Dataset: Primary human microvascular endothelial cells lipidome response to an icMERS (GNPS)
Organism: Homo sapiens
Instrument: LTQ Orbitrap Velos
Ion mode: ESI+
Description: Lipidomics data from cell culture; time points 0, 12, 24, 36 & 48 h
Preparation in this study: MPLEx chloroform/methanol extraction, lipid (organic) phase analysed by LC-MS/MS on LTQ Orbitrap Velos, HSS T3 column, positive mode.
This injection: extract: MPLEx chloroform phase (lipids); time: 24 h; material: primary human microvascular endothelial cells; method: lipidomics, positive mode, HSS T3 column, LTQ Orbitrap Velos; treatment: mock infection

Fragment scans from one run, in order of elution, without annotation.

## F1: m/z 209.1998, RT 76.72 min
#M/Z	Abundance
139.1036	0.125
149.0375	1.000
167.0244	0.536
191.0668	0.826

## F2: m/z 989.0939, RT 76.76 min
#M/Z	Abundance
195.1461	0.025
197.1175	0.025
578.5417	0.024
633.4214	0.033
688.6588	0.023
689.8162	0.056
704.7147	0.034
729.7833	0.024
760.9489	0.028
954.0067	0.034
970.9691	0.270
972.1284	1.000

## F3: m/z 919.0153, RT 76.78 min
#M/Z	Abundance
356.4104	0.025
437.4529	0.023
563.7399	0.024
592.6602	0.025
599.5710	0.021
605.7652	0.028
619.7432	0.028
632.9799	0.027
667.1158	0.029
689.8776	0.031
720.9590	0.021
776.4180	0.020
792.9745	0.032
798.9504	0.022
847.7330	0.020
858.8520	0.031
859.8700	0.029
873.1719	0.024
884.1757	0.027
900.2695	0.096
901.3212	0.278
902.1971	1.000

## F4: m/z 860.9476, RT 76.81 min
#M/Z	Abundance
184.0724	0.051
272.2938	0.006
282.3142	0.022
296.3297	0.044
300.3245	0.209
328.3551	0.017
338.3762	0.016
352.3919	0.031
356.3870	0.126
842.9371	0.044
860.9467	1.000

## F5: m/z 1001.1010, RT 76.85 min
#M/Z	Abundance
341.3156	0.026
342.3883	0.026
356.3702	0.038
548.6357	0.034
647.7645	0.026
661.0556	0.037
675.1532	0.033
730.3070	0.061
744.6484	0.028
800.9273	0.037
854.0388	0.027
871.9716	0.035
887.3209	0.030
888.1797	0.025
895.9148	0.026
902.8966	0.052
911.3607	0.030
916.9652	0.028
928.1077	0.027
942.2516	0.042
943.0282	0.027
965.3640	0.063
966.2169	0.144
967.1346	0.055
968.9030	0.036
971.1180	0.047
983.0825	0.527
984.1526	1.000

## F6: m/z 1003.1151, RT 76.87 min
#M/Z	Abundance
229.2526	0.056
269.2368	0.065
309.2520	0.076
328.2264	0.200
356.4404	0.137
484.5092	0.053
492.6932	0.085
590.6866	0.057
602.7751	0.065
664.9492	0.049
706.7805	0.170
719.9545	0.050
729.6520	0.072
831.0319	0.066
873.9686	0.198
885.7014	0.063
904.9556	0.075
906.1548	0.152
909.0511	0.078
915.4153	0.105
947.0857	0.166
950.3819	0.064
957.1129	0.110
961.3339	0.064
967.2479	0.113
968.0824	0.074
985.2006	1.000
986.1593	0.764

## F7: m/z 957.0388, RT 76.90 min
#M/Z	Abundance
95.0849	0.048
97.1006	0.050
109.0999	0.075
111.1163	0.056
122.9204	0.035
123.1159	0.078
127.1221	0.029
144.9050	0.032
165.1613	0.038
251.1858	0.028
264.9107	0.025
355.9836	0.027
394.0845	0.033
452.3524	0.033
556.2349	0.028
677.5776	0.027
695.6949	0.037
707.6594	0.030
765.6044	0.030
793.2474	0.029
938.9971	0.053
957.0378	1.000

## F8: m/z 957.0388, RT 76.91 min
#M/Z	Abundance
715.8385	0.021
920.9473	0.040
922.1870	0.237
938.5687	0.054
939.2696	0.318
940.1323	1.000

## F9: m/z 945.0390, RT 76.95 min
#M/Z	Abundance
926.3731	0.027
927.1917	0.176
928.0541	1.000

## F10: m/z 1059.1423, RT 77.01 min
#M/Z	Abundance
115.8584	0.380
129.9563	0.321
201.1258	0.623
360.0057	0.345
397.2967	0.359
438.4611	0.315
475.7214	0.333
566.3912	0.417
681.3981	0.364
771.6818	0.362
960.3134	0.307
1059.1437	1.000

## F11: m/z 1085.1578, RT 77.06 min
#M/Z	Abundance
992.3234	0.028
1011.3026	0.035
1032.3188	0.114
1050.2347	1.000
1066.6769	0.022
1067.3475	0.135
1068.2573	0.367

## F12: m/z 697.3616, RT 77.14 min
#M/Z	Abundance
305.2824	0.269
311.3446	0.069
323.3338	1.000
339.9419	0.219
415.4001	0.034
419.4267	0.037
426.4621	0.035
510.5082	0.024
550.1954	0.036
552.6829	0.024
566.7777	0.055
567.4600	0.032
580.6978	0.306
609.5233	0.058
610.5219	0.034
638.5983	0.026
639.5201	0.087
641.4175	0.030
678.8627	0.152
679.8190	0.463
680.4356	0.878
689.1053	0.027

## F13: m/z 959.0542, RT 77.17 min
#M/Z	Abundance
632.7090	0.005
646.7198	0.100
647.7237	0.032
650.7128	0.008
941.0452	0.045
942.0493	0.031
959.0564	1.000

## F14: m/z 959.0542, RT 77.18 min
#M/Z	Abundance
646.8403	0.335
647.8221	0.145
941.2321	0.652
942.1884	1.000

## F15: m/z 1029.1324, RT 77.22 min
#M/Z	Abundance
225.1485	0.052
521.2137	0.026
632.6937	0.040
646.9053	0.023
658.0800	0.041
660.9494	0.026
664.8895	0.024
680.5182	0.038
701.7396	0.034
786.9504	0.041
843.0203	0.023
881.7399	0.027
908.2107	0.027
953.1432	0.029
955.1696	0.031
969.0955	0.089
971.2249	0.076
976.1845	0.032
979.2288	0.034
993.4420	0.084
994.2311	0.103
997.2683	0.057
999.0032	0.067
1001.3441	0.039
1008.3328	0.034
1010.4718	0.113
1011.3013	0.507
1012.2928	1.000

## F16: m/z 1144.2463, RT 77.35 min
#M/Z	Abundance
556.6046	0.035
589.5481	0.026
677.9418	0.027
727.7839	0.035
748.8408	0.048
755.5877	0.038
773.7965	0.023
784.8546	0.048
864.5472	0.023
888.9902	0.035
892.6569	0.045
893.7576	0.032
920.4714	0.053
962.7881	0.041
1020.9241	0.022
1026.1010	0.024
1068.0848	0.024
1077.4269	0.031
1089.1270	0.076
1090.1127	0.250
1092.2319	0.050
1095.8168	0.037
1096.7003	0.022
1109.4199	0.060
1110.3174	0.107
1121.1312	0.052
1127.2783	1.000
1128.2322	0.038

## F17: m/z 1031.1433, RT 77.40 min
#M/Z	Abundance
198.1780	0.029
300.2417	0.048
371.0937	0.064
372.3892	0.068
442.5062	0.063
534.5223	0.032
590.8295	0.026
681.7045	0.026
692.9760	0.030
738.2807	0.025
778.0259	0.025
817.0187	0.024
822.0060	0.055
828.0225	0.023
877.2241	0.024
882.1963	0.052
899.1035	0.049
912.4232	0.036
968.1209	0.042
971.0602	0.027
975.2833	0.036
981.1908	0.031
988.8886	0.022
995.2258	0.095
1011.5910	0.048
1012.5981	0.103
1013.5587	0.438
1014.2889	1.000

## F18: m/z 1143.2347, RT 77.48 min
#M/Z	Abundance
387.4543	0.061
415.6858	0.062
495.7881	0.048
636.6631	0.045
683.8461	0.047
751.8510	0.090
765.9952	0.044
831.5218	0.135
854.2850	0.053
860.3088	0.066
891.7296	0.092
892.6689	0.102
910.4815	0.051
988.6262	0.070
993.9366	0.106
1003.7671	0.056
1068.3752	0.227
1072.3145	0.046
1091.4302	0.322
1092.1117	0.182
1107.3552	0.059
1108.3385	0.073
1109.3572	0.154
1111.2704	0.068
1123.3224	0.042
1126.3186	1.000
1127.3065	0.241
1129.9956	0.050

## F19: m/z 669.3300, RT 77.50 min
#M/Z	Abundance
277.2668	0.105
294.7939	0.084
311.1805	0.030
340.0179	0.172
538.7686	0.040
552.6141	0.350
593.5276	0.047
611.7639	0.038
612.6674	0.024
634.7111	0.030
639.8208	0.024
650.6165	0.084
651.5911	0.282
652.4240	1.000
660.7192	0.062

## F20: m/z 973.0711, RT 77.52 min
#M/Z	Abundance
328.6608	0.112
338.3410	0.317
353.9307	0.101
394.4363	0.109
449.5179	0.103
465.7756	0.108
477.7719	0.121
508.9889	0.133
548.7637	0.184
576.9374	0.202
607.4678	0.116
609.8829	0.165
633.7858	0.135
651.1009	0.118
664.9070	0.149
674.2525	0.295
705.8852	0.134
899.1369	0.147
913.2034	0.158
915.4772	0.237
927.0414	0.126
931.3359	0.103
937.6152	0.141
939.1102	0.281
943.2880	0.131
954.6996	0.110
955.4022	0.450
956.2410	1.000

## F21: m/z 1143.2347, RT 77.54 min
#M/Z	Abundance
369.1848	0.051
534.4481	0.054
621.5854	0.071
765.7354	0.088
790.8184	0.059
803.1668	0.093
845.3898	0.062
857.8784	0.053
891.6499	0.139
908.6227	0.062
947.1392	0.057
989.0479	0.043
1033.9996	0.070
1042.1709	0.043
1059.2964	0.045
1067.3937	0.079
1083.3855	0.094
1090.4666	0.064
1095.3630	0.101
1097.3959	0.103
1100.8025	0.067
1107.6021	0.126
1108.4198	0.294
1109.3214	0.119
1125.2806	1.000
1126.2897	0.273
1134.7229	0.059
1138.9696	0.081

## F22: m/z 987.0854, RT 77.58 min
#M/Z	Abundance
603.9299	0.027
622.6968	0.022
631.8673	0.025
659.7808	0.021
687.8224	0.059
759.0228	0.024
906.0142	0.026
967.7719	0.047
968.9910	0.120
970.1401	1.000

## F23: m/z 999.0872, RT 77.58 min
#M/Z	Abundance
113.0367	0.046
120.9010	0.039
133.1425	0.040
147.1671	0.039
175.0064	0.040
188.9480	0.047
225.1358	0.040
280.2753	0.036
539.4406	0.038
652.2762	0.044
705.4734	0.045
767.6110	0.037
835.4872	0.044
902.1367	0.047
937.9800	0.050
964.2012	0.049
999.0850	1.000

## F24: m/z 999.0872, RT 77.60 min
#M/Z	Abundance
561.7303	0.043
616.4506	0.034
646.9534	0.031
649.0765	0.022
698.0564	0.022
711.8125	0.022
715.8604	0.021
731.0396	0.028
799.9960	0.032
843.8190	0.020
856.7990	0.028
859.1092	0.026
884.2878	0.029
901.1215	0.036
938.9827	0.027
941.0744	0.044
943.1899	0.024
957.0630	0.042
961.2658	0.028
963.3137	0.100
964.2386	0.277
967.1945	0.023
969.2083	0.044
970.3462	0.024
980.0266	0.023
981.2326	0.509
982.2020	1.000

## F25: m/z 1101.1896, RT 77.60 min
#M/Z	Abundance
96.9254	0.220
243.8482	0.296
310.1057	0.287
316.8098	0.232
436.9941	0.228
449.7775	0.349
676.4507	0.288
972.4775	0.300
1101.1760	1.000

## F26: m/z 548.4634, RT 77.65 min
#M/Z	Abundance
101.0077	0.154
139.0356	0.154
165.9666	0.161
279.3153	0.162
336.8973	0.212
490.3303	1.000

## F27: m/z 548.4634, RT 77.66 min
#M/Z	Abundance
177.1960	0.076
179.1860	0.096
180.2198	0.140
305.2459	0.156
306.2238	0.071
313.3206	0.116
316.1809	0.078
323.2205	0.094
327.0456	0.105
342.8967	0.075
348.4252	0.087
355.7980	0.111
361.9538	0.132
386.7763	0.103
419.0163	0.075
436.4199	0.142
489.3938	0.147
490.4014	0.936
491.4753	0.123
504.4779	0.175
506.4348	0.070
512.3590	0.219
514.3716	0.103
529.5719	0.196
530.7479	1.000
531.5488	0.892
532.2382	0.155
532.8816	0.071

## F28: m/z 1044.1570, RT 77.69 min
#M/Z	Abundance
534.5997	0.092
549.6036	0.065
554.8511	0.082
624.9363	0.127
688.7759	0.065
707.8652	0.076
721.1161	0.064
729.0553	0.157
736.7059	0.071
751.7787	0.071
772.9965	0.061
806.8697	0.081
871.1577	0.070
910.2468	0.118
916.3384	0.068
917.9237	0.079
919.2108	0.081
948.2311	0.062
970.1995	0.091
976.2194	0.125
986.2872	0.125
989.2866	0.114
1007.0457	0.065
1009.2374	0.074
1010.4041	0.286
1027.2329	0.604
1028.2273	1.000
1029.1473	0.082

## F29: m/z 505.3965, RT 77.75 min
#M/Z	Abundance
99.1057	0.064
123.1146	0.082
137.1516	0.071
235.0101	0.054
249.2196	0.192
277.2774	0.059
281.1350	0.068
304.0875	0.082
309.0869	0.064
322.3326	0.119
337.2812	0.207
360.9516	0.070
378.1375	0.052
379.4003	0.087
393.4422	0.176
399.4319	0.075
420.4762	0.134
429.1257	0.148
438.2969	0.120
445.4455	0.240
446.2798	0.060
449.3256	0.070
457.1531	0.140
463.2848	0.059
470.3646	0.056
487.5307	1.000
488.3760	0.316
496.9271	0.681

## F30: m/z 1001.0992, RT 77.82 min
#M/Z	Abundance
295.0901	0.031
382.3640	0.049
468.5090	0.031
522.7409	0.033
552.7036	0.030
632.8620	0.082
637.4078	0.034
650.8738	0.033
660.8006	0.030
668.0773	0.060
686.6069	0.052
692.8367	0.038
700.8172	0.033
743.5023	0.098
745.9114	0.044
748.6360	0.048
773.3814	0.037
826.1381	0.030
854.1295	0.033
888.1979	0.033
889.1287	0.050
943.9639	0.051
955.1902	0.065
957.1319	0.045
965.9991	0.118
983.2593	0.709
984.0048	1.000
985.0182	0.057

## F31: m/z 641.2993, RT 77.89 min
#M/Z	Abundance
151.1598	0.021
267.3305	0.392
340.0294	0.199
524.6437	0.048
598.9152	0.020
622.7331	0.072
624.2048	1.000

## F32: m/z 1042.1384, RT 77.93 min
#M/Z	Abundance
253.2512	0.054
293.3572	0.037
559.5695	0.029
578.8645	0.030
593.7743	0.028
715.7563	0.044
733.2065	0.039
743.5411	0.029
758.0933	0.035
772.9954	0.050
775.4844	0.050
782.7612	0.041
791.8489	0.035
830.3172	0.032
883.2719	0.035
919.3290	0.072
930.1879	0.073
942.2479	0.039
950.0526	0.031
983.2246	0.052
990.2682	0.046
997.9302	0.029
1007.1725	0.120
1008.1601	0.155
1024.3856	0.083
1025.3484	0.592
1026.2700	1.000
1034.4462	0.071

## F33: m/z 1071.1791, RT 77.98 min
#M/Z	Abundance
281.3365	0.034
422.1294	0.052
604.8883	0.022
607.4471	0.021
702.7507	0.021
734.1169	0.021
772.0370	0.020
819.0513	0.050
950.1597	0.025
978.2129	0.025
996.3014	0.027
1013.3114	0.051
1035.3027	0.066
1036.3926	0.109
1052.2347	0.067
1053.1282	0.250
1054.1934	1.000

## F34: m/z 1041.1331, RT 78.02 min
#M/Z	Abundance
421.3926	0.033
562.7158	0.036
591.5408	0.050
649.0455	0.035
662.6343	0.026
673.5661	0.033
704.9420	0.030
758.1757	0.030
773.0017	0.037
802.1804	0.034
856.0427	0.027
859.0840	0.051
869.3438	0.037
873.2714	0.036
878.5207	0.046
926.0869	0.035
943.0964	0.139
968.0960	0.038
981.0934	0.027
982.1514	0.032
984.0775	0.079
995.1260	0.028
997.0245	0.054
1005.3134	0.136
1006.2668	0.249
1011.3096	0.056
1023.1737	0.602
1024.2490	1.000

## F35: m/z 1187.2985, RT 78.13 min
#M/Z	Abundance
387.4723	0.027
486.2916	0.042
503.6592	0.030
569.5615	0.035
624.8367	0.025
666.7630	0.021
723.6542	0.020
822.8461	0.024
965.4351	0.033
1007.2926	0.041
1068.3619	0.042
1090.4373	0.030
1111.6982	0.025
1129.3412	0.021
1130.6562	0.042
1131.3322	0.042
1132.3857	0.109
1134.4554	0.024
1138.4208	0.080
1151.6097	0.132
1152.4877	0.054
1169.4662	1.000
1170.3490	0.107
1171.3597	0.046
1185.2089	0.033

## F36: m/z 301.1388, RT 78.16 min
#M/Z	Abundance
97.8684	0.014
111.1111	0.017
169.1594	0.017
175.7860	0.016
199.1348	0.017
240.2308	0.118
240.9996	0.020
245.0753	0.021
273.8147	0.018
282.3137	0.088
283.3159	0.024
301.1391	1.000

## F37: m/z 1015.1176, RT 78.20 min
#M/Z	Abundance
209.0949	0.044
211.2678	0.064
404.4295	0.040
461.4821	0.055
524.5886	0.048
606.6351	0.046
608.7474	0.046
659.7012	0.039
672.6165	0.041
674.8539	0.043
687.6273	0.113
693.7855	0.050
746.2097	0.078
753.9972	0.062
818.9077	0.122
826.1669	0.078
827.8553	0.052
839.0405	0.050
883.7158	0.041
889.1760	0.075
908.3914	0.058
916.7373	0.102
934.9359	0.049
941.1701	0.080
953.3091	0.049
955.7347	0.212
997.4068	0.507
998.2609	1.000

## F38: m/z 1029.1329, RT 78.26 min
#M/Z	Abundance
225.2104	0.058
239.3001	0.038
295.1424	0.020
300.3601	0.030
327.3287	0.020
649.6985	0.028
899.4130	0.030
908.1533	0.022
1009.3807	0.037
1010.2556	0.024
1011.3870	0.590
1012.1737	1.000

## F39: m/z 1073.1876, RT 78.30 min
#M/Z	Abundance
209.1896	0.021
311.0092	0.024
583.7966	0.021
811.9389	0.025
853.7768	0.027
927.6384	0.020
992.2632	0.027
1000.2700	0.020
1013.1542	0.045
1037.0823	0.022
1054.4957	0.051
1055.2185	0.287
1056.2498	1.000
1057.5299	0.025
1063.9534	0.028

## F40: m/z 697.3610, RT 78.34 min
#M/Z	Abundance
235.1859	0.028
311.8682	0.080
323.3413	1.000
325.3642	0.037
340.0993	0.335
345.3047	0.029
370.8326	0.027
393.3199	0.022
426.4612	0.036
552.8944	0.086
566.8829	0.061
567.7136	0.021
580.8416	0.383
583.7455	0.033
586.5203	0.027
599.6002	0.020
610.6277	0.043
612.6223	0.030
639.5374	0.032
641.5599	0.026
674.6101	0.022
677.6360	0.025
678.8397	0.101
679.7374	0.335
680.4456	0.806

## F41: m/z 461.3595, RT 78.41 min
#M/Z	Abundance
85.1111	0.434
141.1350	0.782
149.0614	0.070
155.1957	0.579
167.1373	0.031
289.1320	1.000
302.0044	0.027
303.1671	0.677
307.2367	0.401
321.2336	0.348
443.4292	0.060
444.4336	0.025

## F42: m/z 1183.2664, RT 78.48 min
#M/Z	Abundance
391.2474	0.086
426.3988	0.095
510.8541	0.162
576.5240	0.083
606.8152	0.109
810.8970	0.141
827.8641	0.132
837.1254	0.083
843.3513	0.260
858.8975	0.108
904.1112	0.075
942.1644	0.084
1029.4098	0.093
1043.4382	0.074
1045.6293	0.123
1106.4229	0.106
1109.3783	0.086
1121.0587	0.394
1123.0266	0.326
1130.4254	0.318
1134.1259	0.328
1138.3661	0.144
1141.0421	0.089
1147.3754	0.115
1148.2429	0.326
1163.3433	0.109
1165.3983	1.000
1166.1985	0.347

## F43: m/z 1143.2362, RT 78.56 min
#M/Z	Abundance
1108.4633	0.030
1126.3428	1.000

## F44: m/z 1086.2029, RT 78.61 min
#M/Z	Abundance
548.6619	0.057
554.6805	0.073
597.8852	0.067
728.9872	0.046
749.6630	0.056
778.8728	0.060
787.2620	0.080
792.8291	0.048
829.9616	0.072
835.0409	0.056
842.0870	0.046
882.6146	0.053
954.7800	0.091
956.0808	0.070
970.1846	0.074
987.7748	0.058
992.0311	0.074
1027.3202	0.079
1034.2357	0.106
1035.4377	0.055
1043.1293	0.055
1052.0792	0.287
1054.2551	0.104
1055.0780	0.085
1057.3488	0.107
1067.5902	0.053
1069.1249	0.555
1070.2207	1.000

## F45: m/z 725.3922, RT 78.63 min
#M/Z	Abundance
326.7761	0.036
339.9984	0.126
341.3171	0.024
351.3422	0.595
355.4013	0.022
361.3232	0.044
362.2978	0.095
364.2980	0.347
365.3230	0.248
391.2560	0.049
420.2711	0.026
424.4261	0.023
425.4714	0.025
484.5161	0.021
487.5958	0.024
575.8289	0.020
580.5763	0.049
584.5045	0.040
605.5514	0.025
608.7365	1.000
622.9149	0.027
627.6177	0.089
666.6086	0.146
689.1745	0.035
706.6667	0.087
707.7350	0.177
708.4094	0.486
717.8048	0.030

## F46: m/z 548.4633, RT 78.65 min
#M/Z	Abundance
109.1167	0.150
113.8723	0.120
185.2232	0.155
218.2052	0.160
277.7673	0.133
303.6969	0.132
313.1999	0.143
326.9940	0.126
369.8753	0.143
422.6556	0.136
490.3312	1.000

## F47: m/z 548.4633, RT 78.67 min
#M/Z	Abundance
150.1654	0.088
221.1874	0.071
260.0963	0.087
270.2988	0.173
353.3456	0.110
360.1464	0.129
361.3383	0.074
370.4535	0.089
379.4643	0.103
401.2770	0.090
403.3145	0.183
405.2999	0.069
408.7448	0.074
417.2434	0.084
433.2293	0.105
448.4205	0.117
460.2814	0.078
461.4433	0.068
488.2982	0.069
490.4509	1.000
491.5497	0.179
503.6075	0.068
512.5224	0.108
520.5261	0.140
530.5003	0.661
531.5339	0.604
532.5063	0.118
541.1086	0.168

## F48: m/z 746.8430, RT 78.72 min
#M/Z	Abundance
746.3733	0.005
746.4354	0.006
746.4968	0.006
746.5570	0.007
746.6161	0.006
746.8433	1.000
747.1133	0.006
747.1726	0.005

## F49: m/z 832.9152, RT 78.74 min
#M/Z	Abundance
124.9991	0.062
184.0724	1.000
185.0768	0.022
300.3243	0.183
338.3763	0.107
744.8198	0.021
832.9200	0.081

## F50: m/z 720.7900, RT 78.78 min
#M/Z	Abundance
184.1657	0.098
300.3045	0.103
326.3895	0.032
338.4161	0.493
339.4060	0.080
366.6826	0.022
566.6738	1.000
567.5335	0.021
579.7486	0.039
594.7325	0.816
595.6831	0.064
604.7591	0.051
605.9213	0.028
632.7778	0.364
633.8434	0.147
650.9257	0.031
651.8168	0.023
661.8064	0.027
702.9658	0.041
703.8723	0.069

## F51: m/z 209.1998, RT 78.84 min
#M/Z	Abundance
149.0828	1.000
167.1223	0.480
190.2183	0.064
191.0924	0.708
